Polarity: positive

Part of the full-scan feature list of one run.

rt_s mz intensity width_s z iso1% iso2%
959 486.376 5.0e1 4 - - -
959 393.306 4.9e1 11 - - -
959 428.393 3.8e1 4 - - -
959 630.567 1.3e2 24 1 64 -
959 527.412 1.0e2 13 - - -
959 475.383 8.4e1 19 - - -
959 657.558 7.9e1 8 - - -
959 441.337 7.3e1 5 - - -
959 697.609 3.8e1 3 - - -
959 142.990 3.5e1 17 - - -
959 389.276 3.3e1 3 - - -
960 702.520 1.2e2 12 - - -
960 603.535 1.2e2 12 - - -
960 589.529 1.2e2 9 - - -
960 664.632 9.2e1 6 - - -
960 638.627 9.0e1 12 - - -
960 439.382 7.1e1 4 - - -
960 688.629 6.6e1 7 - - -
960 661.620 5.6e1 6 - - -
960 375.259 3.5e1 5 - - -
960 384.342 3.5e1 4 - - -
960 556.439 1.4e2 21 - - -
960 658.497 1.4e2 5 - - -
960 567.541 1.4e2 17 - - -
960 541.530 9.4e1 18 - - -
960 451.378 8.6e1 14 - - -
960 515.405 8.4e1 5 - - -
960 707.466 4.8e1 5 - - -
960 145.953 4.4e1 4 - - -
961 533.465 1.1e2 32 - - -
961 491.412 8.5e1 30 - - -
961 243.881 7.1e1 21 - - -
961 675.626 5.8e1 3 - - -
961 486.481 5.0e1 9 - - -
961 336.283 4.3e1 4 - - -
961 702.660 4.1e1 11 - - -
961 413.279 3.6e1 4 - - -
961 539.514 1.3e2 22 - - -
961 438.373 1.3e2 28 - - -
961 605.561 1.3e2 4 - - -
